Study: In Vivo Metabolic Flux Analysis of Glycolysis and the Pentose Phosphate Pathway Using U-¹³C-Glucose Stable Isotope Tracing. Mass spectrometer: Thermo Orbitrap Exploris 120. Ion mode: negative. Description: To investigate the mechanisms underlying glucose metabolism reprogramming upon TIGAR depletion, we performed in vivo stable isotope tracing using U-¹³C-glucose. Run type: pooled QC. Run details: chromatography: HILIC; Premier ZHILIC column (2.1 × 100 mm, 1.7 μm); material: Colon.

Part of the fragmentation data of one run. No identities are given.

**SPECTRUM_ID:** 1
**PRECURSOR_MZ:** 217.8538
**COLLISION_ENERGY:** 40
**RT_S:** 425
# M/Z  Int.
59.0139  15
114.9576  9
116.9287  22
117.9287  26
158.9472  4
200.8513  55
201.0712  51
202.0788  100
203.0869  92
217.8540  45
$$$$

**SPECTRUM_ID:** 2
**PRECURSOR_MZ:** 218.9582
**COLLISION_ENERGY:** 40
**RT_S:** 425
# M/Z  Int.
59.0140  11
115.9556  12
116.9291  6
159.9451  17
162.9162  10
174.9686  8
178.9124  5
201.0715  45
201.8498  15
202.0788  100
203.0869  81
$$$$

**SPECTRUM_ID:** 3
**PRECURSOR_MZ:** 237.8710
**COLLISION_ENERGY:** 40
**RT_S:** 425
# M/Z  Int.
59.0139  44
60.0173  7
61.0180  6
116.9288  9
117.9291  10
159.8939  15
195.9822  4
201.0710  30
202.0788  69
203.0868  65
237.8713  100
$$$$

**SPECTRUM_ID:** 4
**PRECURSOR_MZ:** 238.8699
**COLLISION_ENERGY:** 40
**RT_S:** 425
# M/Z  Int.
59.0139  49
116.9283  6
135.9664  4
160.8931  13
179.9557  3
201.0715  29
202.0788  67
203.0870  51
207.0414  3
220.8591  7
223.0289  4
238.8701  100
$$$$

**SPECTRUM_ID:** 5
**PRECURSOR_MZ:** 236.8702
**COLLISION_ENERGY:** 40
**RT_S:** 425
# M/Z  Int.
59.0139  100
60.0172  8
116.9287  19
133.9681  5
177.9581  4
201.0718  6
202.0788  15
203.0870  12
236.8708  14
$$$$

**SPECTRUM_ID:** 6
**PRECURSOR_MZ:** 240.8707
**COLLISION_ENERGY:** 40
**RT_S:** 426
# M/Z  Int.
59.0140  8
162.8935  15
201.0715  25
202.0788  51
203.0870  46
240.8709  100
$$$$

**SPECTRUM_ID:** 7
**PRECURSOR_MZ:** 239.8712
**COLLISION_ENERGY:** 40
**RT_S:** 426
# M/Z  Int.
59.0139  5
161.8940  11
201.0715  48
202.0788  100
203.0867  83
221.8609  4
239.8713  88
$$$$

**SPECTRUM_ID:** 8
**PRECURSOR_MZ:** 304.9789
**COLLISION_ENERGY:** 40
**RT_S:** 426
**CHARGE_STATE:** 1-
# M/Z  Int.
162.9165  9
177.9037  5
178.9115  4
201.0712  49
202.0788  100
203.0870  90
218.9425  5
304.9787  10
$$$$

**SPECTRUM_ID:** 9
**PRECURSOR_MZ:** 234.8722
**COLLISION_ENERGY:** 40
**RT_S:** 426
# M/Z  Int.
59.0139  100
131.9729  6
175.9627  5
202.0788  9
203.0871  8
234.8725  12
$$$$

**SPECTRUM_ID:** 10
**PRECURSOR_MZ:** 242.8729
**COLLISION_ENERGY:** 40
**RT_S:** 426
# M/Z  Int.
164.8960  13
201.0718  41
202.0788  100
203.0869  79
224.8617  5
242.8727  84
$$$$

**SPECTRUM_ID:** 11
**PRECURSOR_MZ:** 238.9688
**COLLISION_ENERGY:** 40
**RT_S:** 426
# M/Z  Int.
59.0139  65
116.9286  8
160.8930  27
201.0715  38
202.0788  94
203.0869  100
220.8598  12
223.0284  6
$$$$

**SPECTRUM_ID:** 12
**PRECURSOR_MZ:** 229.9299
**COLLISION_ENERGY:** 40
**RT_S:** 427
# M/Z  Int.
201.0715  39
202.0788  100
203.0870  86
$$$$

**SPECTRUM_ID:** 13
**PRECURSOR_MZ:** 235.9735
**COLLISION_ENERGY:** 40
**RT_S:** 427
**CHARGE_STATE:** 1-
# M/Z  Int.
59.0139  100
60.0172  8
116.9286  20
133.9681  5
201.0712  7
202.0788  18
203.0868  17
$$$$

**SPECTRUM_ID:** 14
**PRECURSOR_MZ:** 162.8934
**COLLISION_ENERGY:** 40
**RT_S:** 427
# M/Z  Int.
120.0314  4
135.0424  8
145.8906  7
162.8936  100
$$$$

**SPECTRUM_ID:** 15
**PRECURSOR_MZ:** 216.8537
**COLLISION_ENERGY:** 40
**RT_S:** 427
# M/Z  Int.
59.0139  74
99.9263  4
116.9287  80
174.9928  24
199.8514  100
201.0715  25
202.0788  56
203.0869  50
216.8541  67
$$$$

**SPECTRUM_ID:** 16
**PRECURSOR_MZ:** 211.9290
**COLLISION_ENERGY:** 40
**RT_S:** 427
# M/Z  Int.
59.0140  12
108.9264  5
149.9193  6
152.9158  8
167.9287  41
169.9086  20
185.9406  20
187.9198  9
201.0717  42
202.0788  100
203.0869  85
$$$$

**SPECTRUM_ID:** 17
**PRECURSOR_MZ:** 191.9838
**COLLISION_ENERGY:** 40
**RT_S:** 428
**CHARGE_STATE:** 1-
# M/Z  Int.
59.0139  100
112.0126  7
132.9701  15
176.9605  12
$$$$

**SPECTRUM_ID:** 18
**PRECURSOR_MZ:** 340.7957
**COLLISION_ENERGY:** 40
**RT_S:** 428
# M/Z  Int.
201.0716  43
202.0788  100
203.0869  91
323.7939  5
340.7969  19
$$$$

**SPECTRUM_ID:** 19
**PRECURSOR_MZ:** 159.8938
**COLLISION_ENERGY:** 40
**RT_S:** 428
# M/Z  Int.
66.0099  14
100.9257  5
115.9494  6
116.9291  6
117.9290  15
118.0161  8
133.0268  64
142.8917  8
159.8940  100
$$$$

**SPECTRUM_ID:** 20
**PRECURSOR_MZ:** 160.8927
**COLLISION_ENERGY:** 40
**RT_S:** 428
# M/Z  Int.
66.0097  17
116.9286  4
118.0161  15
118.9275  4
143.8899  7
145.0274  16
160.8926  100
$$$$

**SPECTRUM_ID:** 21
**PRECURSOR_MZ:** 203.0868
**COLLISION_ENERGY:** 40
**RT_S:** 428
# M/Z  Int.
59.0138  87
86.9384  5
130.9652  7
160.8936  5
201.0713  52
203.0868  100
$$$$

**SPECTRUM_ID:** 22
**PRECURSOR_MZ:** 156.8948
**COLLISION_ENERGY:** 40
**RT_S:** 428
# M/Z  Int.
59.0139  34
112.9547  4
114.9347  11
139.8929  5
156.8950  100
$$$$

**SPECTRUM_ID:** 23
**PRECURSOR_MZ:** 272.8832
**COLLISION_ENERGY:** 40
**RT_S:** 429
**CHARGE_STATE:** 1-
# M/Z  Int.
116.9286  100
201.0714  24
202.0788  59
203.0866  59
254.8719  5
272.8830  22
$$$$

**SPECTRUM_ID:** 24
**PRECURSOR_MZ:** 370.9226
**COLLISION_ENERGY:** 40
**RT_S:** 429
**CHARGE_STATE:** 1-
# M/Z  Int.
59.0139  69
193.9635  25
201.0713  42
202.0788  100
203.0869  72
235.9742  21
236.9727  5
328.9128  10
$$$$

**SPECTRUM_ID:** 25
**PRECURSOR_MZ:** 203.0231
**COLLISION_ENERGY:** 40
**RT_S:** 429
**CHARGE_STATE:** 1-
# M/Z  Int.
54.9962  6
59.0139  100
61.0185  4
86.9389  7
160.8927  7
194.7906  5
201.0715  39
203.0253  16
$$$$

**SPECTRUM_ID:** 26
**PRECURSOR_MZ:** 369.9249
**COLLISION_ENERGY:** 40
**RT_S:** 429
# M/Z  Int.
59.0139  59
193.9642  15
201.0713  36
202.0788  100
203.0874  76
235.9739  21
$$$$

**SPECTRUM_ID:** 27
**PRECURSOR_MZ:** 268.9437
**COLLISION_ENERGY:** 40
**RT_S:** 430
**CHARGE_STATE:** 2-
# M/Z  Int.
78.9589  36
201.0712  38
202.0788  100
203.0865  86
$$$$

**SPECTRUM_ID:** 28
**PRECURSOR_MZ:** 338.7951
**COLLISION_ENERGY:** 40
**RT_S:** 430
# M/Z  Int.
78.9592  24
96.9697  19
183.0122  19
197.0278  5
201.0713  42
202.0541  5
202.0788  100
203.0873  86
238.8715  7
303.7831  6
321.7946  13
338.7969  45
$$$$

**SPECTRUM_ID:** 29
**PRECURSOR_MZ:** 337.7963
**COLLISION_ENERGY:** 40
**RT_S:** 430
# M/Z  Int.
96.9604  5
135.8792  4
159.8930  6
201.0714  53
202.0788  100
203.0232  4
203.0512  5
203.0871  100
237.8728  7
319.7863  7
320.7946  10
337.7970  47
$$$$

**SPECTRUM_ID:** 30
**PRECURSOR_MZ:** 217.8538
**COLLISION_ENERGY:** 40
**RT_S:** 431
# M/Z  Int.
59.0139  11
60.0174  5
114.9576  7
116.9287  19
117.9286  21
175.9962  5
200.8510  63
201.0715  41
202.0788  100
203.0868  82
217.8542  40
$$$$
